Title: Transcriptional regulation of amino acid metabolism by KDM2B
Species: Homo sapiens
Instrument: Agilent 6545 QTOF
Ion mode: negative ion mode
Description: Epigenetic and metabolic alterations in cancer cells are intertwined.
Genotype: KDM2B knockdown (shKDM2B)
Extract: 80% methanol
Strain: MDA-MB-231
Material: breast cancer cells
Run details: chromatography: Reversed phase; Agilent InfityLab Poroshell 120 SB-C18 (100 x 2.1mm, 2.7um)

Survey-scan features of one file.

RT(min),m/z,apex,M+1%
14.72,353.1358,6.4e4,-
14.72,673.0310,4.9e4,-
14.73,465.0179,7.1e4,-
14.73,433.0109,6.7e4,-
14.73,679.0204,6.2e4,-
14.73,419.0323,5.5e4,-
14.74,647.0136,6.5e4,-
14.75,303.0564,7.8e4,-
14.75,333.0798,6.2e4,-
14.75,509.0242,6.0e4,-
14.75,129.0545,5.9e4,-
14.75,371.0146,4.6e4,-
14.76,599.0153,7.8e4,-
14.76,503.0139,7.3e4,-
14.76,466.9954,6.0e4,-
14.76,649.0331,5.0e4,-
14.76,641.0251,4.7e4,-
14.76,286.9967,3.8e4,-
14.77,533.0412,8.6e4,-
14.77,617.0038,4.9e4,-
14.78,488.9986,7.1e4,-
14.78,679.0613,5.9e4,-
14.78,627.0492,4.8e4,-
14.78,659.0539,4.0e4,-
14.80,283.1915,1.4e5,16
14.80,540.9916,7.6e4,-
14.80,535.0021,7.2e4,-
14.80,335.0728,5.4e4,-
14.80,649.0117,5.0e4,-
14.80,639.0275,4.7e4,-
14.80,301.0121,4.2e4,-
14.80,384.9923,4.1e4,-
14.81,287.1217,2.5e5,-
14.81,329.1969,5.4e4,-
14.81,667.0219,4.5e4,-
14.82,357.2279,2.1e5,25
14.82,467.0146,6.8e4,-
14.82,507.0070,6.5e4,-
14.82,743.0347,5.2e4,-
14.82,622.9943,4.2e4,-
14.83,497.0056,6.1e4,-
14.83,595.0207,4.7e4,-
14.84,285.2070,1.1e5,19
14.84,201.1490,5.8e4,-
14.85,543.0077,6.4e4,-
14.85,561.0173,5.9e4,-
14.85,411.0077,4.5e4,-
14.85,729.0559,4.3e4,-
14.87,343.2129,5.9e4,-
14.87,729.0173,5.5e4,-
14.87,415.0210,4.8e4,-
14.87,458.9906,4.6e4,-
14.87,613.0316,7.5e4,-
14.87,715.0408,7.1e4,-
14.87,733.0291,6.3e4,-
14.87,703.0450,3.6e4,-
14.88,683.0330,8.1e4,-
14.88,654.9997,5.0e4,-
14.88,687.0046,5.0e4,-
14.88,557.0243,4.8e4,-
14.88,625.0311,4.2e4,-
14.88,365.0237,4.0e4,-
14.89,366.9813,4.5e4,-
14.93,531.0073,6.7e4,-
14.93,545.0236,6.1e4,-
14.93,593.0261,5.4e4,-
14.93,459.0088,4.2e4,-
14.93,647.0551,6.0e4,-
14.94,509.0051,5.9e4,-
14.94,497.0051,5.8e4,-
14.94,511.0017,5.6e4,-
14.94,479.0149,5.5e4,-
14.94,434.9884,5.3e4,-
14.94,603.0069,5.3e4,-
14.94,663.0289,4.8e4,-
14.94,315.2543,4.3e4,-
14.95,393.0977,9.9e4,31
14.95,431.0142,6.0e4,-
14.95,249.1528,5.7e4,-
14.95,503.0139,5.6e4,-
14.95,160.9753,4.7e4,-
14.95,427.0016,4.4e4,-
14.96,333.0782,1.1e5,-
14.96,669.0161,8.7e4,-
14.96,103.0230,8.6e4,-
14.96,531.0273,5.8e4,21
14.98,565.0118,8.0e4,-
14.98,697.0495,7.4e4,-
14.98,539.0152,6.1e4,-
14.98,631.0213,5.6e4,-
14.98,617.0042,4.8e4,-
14.98,377.2575,4.1e4,-
14.98,374.9898,3.8e4,-
14.99,285.1259,2.4e5,17
14.99,499.0201,6.2e4,-
14.99,561.0173,6.0e4,-
14.99,543.0268,5.2e4,-
14.99,343.1585,5.2e4,-
15.00,345.0614,5.2e4,-
15.00,623.0349,4.1e4,-
15.00,286.9968,4.0e4,-
15.01,351.0477,5.8e4,-
15.01,499.0010,5.5e4,-
15.01,353.1800,5.4e4,-
15.01,643.0421,5.2e4,-
15.01,719.0128,4.2e4,-
15.01,681.0163,4.1e4,-
15.03,341.1790,1.1e5,26
15.03,565.0498,7.2e4,29
15.03,419.0321,4.8e4,-
15.03,371.0148,3.7e4,-
15.04,476.9983,4.9e4,-
15.04,315.1817,4.8e4,-
15.04,395.0135,3.7e4,-
15.05,435.0074,5.4e4,-
15.05,617.0032,5.0e4,-
15.06,615.0478,6.7e4,-
15.06,241.1810,5.0e4,-
15.06,184.9831,4.1e4,-
15.07,287.2232,7.8e4,-
15.07,657.0590,4.7e4,-
15.07,273.2073,4.0e4,-
15.07,459.0087,3.9e4,-
15.08,102.9554,9.0e4,-
15.08,481.0114,5.5e4,-
15.08,463.0013,4.9e4,-
15.08,557.0244,4.9e4,-
15.08,595.0419,4.3e4,-
15.08,659.0544,3.8e4,-
15.08,407.0142,3.6e4,-
15.09,311.1322,1.2e5,16
15.09,162.9814,6.2e4,-
15.09,511.0016,5.7e4,-
15.09,543.0078,5.2e4,-
15.09,617.0253,4.2e4,-
15.09,622.9944,3.6e4,-
15.10,497.0056,5.8e4,-
15.11,729.0172,4.6e4,-
15.11,345.1685,7.2e4,30
15.11,313.0790,4.5e4,-
15.12,483.1088,7.7e4,30
15.12,161.0444,4.9e4,-
15.12,351.1849,4.7e4,-
15.13,215.1648,2.9e5,12
15.13,285.2070,1.1e5,23
15.13,679.0218,6.0e4,-
15.15,343.2129,2.5e5,20
15.15,563.0138,5.4e4,-
15.15,647.0556,5.4e4,-
15.15,466.9954,4.9e4,-
15.15,615.0084,4.8e4,-
15.15,540.9920,4.3e4,-
15.16,243.1963,1.7e5,16
15.16,571.0215,4.8e4,-
15.16,695.0336,4.3e4,-
15.16,396.9915,3.8e4,-
15.16,757.0494,3.7e4,-
15.16,415.0019,3.6e4,-
15.17,747.0458,5.5e4,-
15.17,499.0202,5.3e4,-
15.17,284.2232,3.9e4,-
15.17,621.0363,3.6e4,-
15.18,511.0204,5.8e4,-
15.18,500.9992,5.6e4,-
15.18,545.0239,5.1e4,-
15.18,478.9954,4.5e4,-
15.19,406.9954,4.2e4,-
15.20,461.0795,2.7e5,27
15.20,447.0854,2.1e5,27
15.20,493.0910,2.1e5,27
15.20,498.2906,2.0e5,33
15.20,539.1132,7.8e4,27
15.20,381.1075,7.3e4,-
15.20,538.1170,6.5e4,-
15.20,638.1595,5.5e4,64
15.20,647.0132,5.5e4,-
15.20,451.0381,5.1e4,-
15.20,521.0042,4.9e4,-
15.20,851.2131,4.5e4,60
15.20,552.1341,4.5e4,-
15.20,779.0526,4.4e4,-
15.20,761.0254,4.1e4,-
15.21,269.1309,2.9e5,20
15.21,701.0219,7.2e4,-
15.21,615.0477,6.2e4,-
15.21,469.1104,5.6e4,-
15.21,584.9982,5.1e4,-
15.21,559.0216,5.1e4,-
15.21,419.0323,4.7e4,-
15.21,617.0250,4.7e4,-
15.21,765.0360,4.5e4,-
15.21,575.0155,4.4e4,-
15.21,553.1295,4.4e4,-
15.21,627.0489,4.2e4,-
15.21,591.0279,4.2e4,-
15.21,681.0171,4.0e4,-
15.21,456.9916,3.9e4,-
15.21,146.0110,3.7e4,-
15.21,839.0529,3.6e4,-
15.22,349.0560,7.6e4,-
15.23,315.2541,9.8e4,-
15.23,545.0050,4.9e4,-
15.23,729.0537,4.7e4,-
15.23,524.9975,4.2e4,-
15.23,445.0107,4.1e4,-
15.23,541.0120,4.1e4,-
15.23,622.9943,3.6e4,-
15.24,451.0023,5.3e4,-
15.24,467.0144,4.6e4,-
15.24,331.2489,3.7e4,-
15.26,311.2232,1.0e5,24
15.28,340.1874,9.0e4,-
15.28,419.0321,4.8e4,-
15.28,557.0058,4.5e4,-
15.28,381.0185,4.3e4,-
15.28,611.0337,4.1e4,-
15.28,227.1647,3.6e4,-
15.28,625.0319,3.6e4,-
15.29,283.1915,9.0e4,25
15.29,545.0236,5.5e4,-
15.29,286.9967,5.5e4,-
15.29,493.0109,5.3e4,-
15.29,775.0408,4.6e4,-
15.29,593.0258,4.4e4,-
15.29,161.0444,4.3e4,-
15.30,281.0455,1.2e5,-
15.30,585.0184,4.4e4,-
15.31,535.0213,4.9e4,-
15.31,497.0243,4.5e4,-
15.31,243.1603,4.1e4,-
15.32,469.0288,5.7e4,-
15.32,247.1701,4.9e4,-
15.32,543.0080,4.8e4,-
15.32,751.0184,4.7e4,-
15.32,495.0280,4.6e4,-
15.32,539.0148,4.0e4,-
15.32,461.0050,3.8e4,-
15.33,206.0498,1.1e5,-
15.33,577.0119,4.2e4,-
15.33,457.0108,3.6e4,-
15.34,355.1952,7.9e4,21
15.34,327.2175,5.1e4,-
15.35,525.0173,4.3e4,-
15.35,595.0420,3.7e4,-
15.37,579.0089,4.6e4,-
15.37,527.0143,3.9e4,-
15.37,409.1085,6.7e4,35
15.37,615.0480,4.8e4,-
15.37,507.0268,4.2e4,-
15.37,535.0020,4.1e4,-
15.39,559.0220,3.7e4,-
15.41,579.0284,4.1e4,-
15.41,647.0133,3.6e4,-
15.43,551.0329,4.5e4,-
15.43,557.0059,4.0e4,-
15.43,509.0051,3.6e4,-
15.44,498.2907,5.2e4,-
15.44,160.9754,4.9e4,-
15.44,499.0034,4.2e4,-
15.45,589.0315,3.9e4,-
15.45,661.0318,3.8e4,-
15.46,547.0027,3.8e4,-
15.48,448.3071,1.0e5,30
15.48,267.1600,7.0e4,-
15.49,287.2232,5.7e4,-
15.50,341.1790,2.4e5,18
15.50,575.0155,4.5e4,-
15.51,418.9962,4.3e4,-
15.51,679.0589,3.7e4,-
15.52,441.0981,2.1e5,32
15.52,305.1870,1.6e5,19
15.52,262.1816,6.1e4,-
15.52,579.0284,4.3e4,-
15.52,797.0433,3.6e4,-
15.53,255.2330,7.6e4,20
15.54,453.2867,2.0e5,24
15.54,407.2809,7.7e4,30
15.55,453.0991,9.8e4,30
15.56,286.9966,4.3e4,-
15.57,543.0079,4.3e4,-
15.57,595.0216,4.1e4,-
15.57,551.0139,3.9e4,-
15.57,299.2226,3.6e4,-
15.58,215.1648,6.6e4,-
15.58,256.1919,4.1e4,-
15.59,296.6168,4.9e4,-
15.59,364.0679,4.4e4,-
15.60,495.0074,3.7e4,-
15.65,409.0938,6.1e4,-
15.66,315.2545,1.2e5,23
15.66,293.1795,6.6e4,-
15.66,321.2110,8.3e4,20
15.68,234.1860,6.0e4,-
15.68,347.0531,4.0e4,-
15.69,341.1640,3.0e5,17
15.70,313.2390,1.4e5,21
15.70,467.0145,4.1e4,-
15.70,301.2023,3.8e4,-
15.72,287.2232,2.7e5,16
15.78,257.2121,9.6e4,-
15.79,451.0385,3.8e4,-
15.79,311.2231,5.8e4,22
15.79,129.0199,5.0e4,-
15.80,459.0647,1.9e5,30
15.81,229.1809,3.1e5,14
15.81,146.0111,3.7e4,-
15.83,250.0569,1.6e5,-
15.86,470.0877,1.8e5,26
15.86,349.1801,4.7e4,-
15.86,325.1484,4.0e4,-
15.87,235.1700,2.4e5,15
15.88,351.0088,5.3e4,-
15.88,160.9754,4.8e4,-
15.88,665.0430,4.4e4,-
15.88,829.0483,3.7e4,-
15.89,291.1600,2.7e5,19
15.89,343.2128,5.5e4,-
15.89,499.0031,3.6e4,-
15.92,323.1532,3.8e4,-
15.93,241.1809,1.0e5,-
15.93,255.1962,4.3e4,-
15.94,239.0332,3.6e4,-
15.96,308.0427,3.6e4,-
15.96,571.0212,3.5e4,-
15.97,329.2336,6.8e4,27
15.98,315.2543,2.5e5,20
15.99,541.0122,3.6e4,-
16.00,467.0143,3.6e4,-
16.02,327.2174,5.2e4,-
16.03,182.8957,3.7e4,-
16.04,291.1600,3.0e5,18
16.07,865.0285,3.8e4,-
16.09,313.2390,8.3e4,27
16.09,160.9753,4.5e4,-
16.09,545.1249,3.6e4,38
16.10,371.1720,3.8e4,-
16.10,251.9689,3.7e4,-
16.12,439.1188,2.4e5,33
16.12,333.1352,1.1e5,-
16.12,311.2231,6.6e4,-
16.13,283.1914,3.7e4,-
16.16,307.1585,1.4e5,-
16.18,313.1576,5.6e4,-
16.18,146.0304,4.1e4,-
16.18,363.0719,3.8e4,-
16.18,247.0280,2.2e5,-
16.18,317.1867,1.3e5,17
16.18,381.1127,5.2e4,-
16.18,355.1950,4.0e4,-
16.19,269.2125,2.4e5,16
16.19,291.0656,1.4e5,-
16.19,371.2435,7.6e4,25
16.19,351.0087,5.8e4,-
16.19,298.1564,3.9e4,-
16.20,229.1806,6.2e4,-
16.20,255.1963,4.3e4,-
16.21,343.2129,4.6e4,-
16.21,111.0187,3.6e4,-
16.22,409.1081,4.9e4,36
16.23,415.3188,3.4e5,22
16.25,427.0987,2.2e5,35
16.25,287.2231,1.6e5,20
16.25,473.1042,6.5e4,35
16.27,277.1919,4.8e4,-
16.29,160.0268,3.6e4,-
16.31,129.0197,5.2e4,-
16.32,163.0387,9.3e4,-
16.32,363.0721,4.3e4,-
16.33,269.2125,2.7e5,16
16.33,333.0805,8.5e4,-
16.33,517.1288,6.0e4,35
16.33,146.0111,4.2e4,-
16.35,512.2996,5.1e4,26
16.38,305.1757,6.2e4,-
16.39,397.1385,9.7e4,21
16.40,365.1407,3.7e4,-
16.44,271.2281,2.8e5,20
16.45,206.0497,1.1e5,-
16.45,201.0219,5.0e4,-
16.45,129.0198,4.7e4,-
16.46,291.0657,1.5e5,-
16.47,335.0726,7.1e4,-
16.47,160.9752,4.7e4,-
16.49,311.2231,1.3e5,23
16.50,315.2176,5.6e4,-
16.50,305.1869,4.8e4,-
16.51,483.1085,8.8e4,30
16.51,283.2276,6.0e4,-
16.51,146.0302,4.5e4,-
16.52,255.1962,1.0e5,13
16.54,299.2225,2.1e5,16
16.54,161.0232,4.2e4,-
16.55,416.3381,4.3e4,-
16.56,247.0279,2.3e5,-
16.56,437.2918,4.6e4,-
16.56,292.0492,3.9e4,-
16.56,363.0721,3.6e4,-
16.57,451.0381,4.1e4,-
16.57,222.0249,3.7e4,-
16.60,271.2275,3.1e5,19
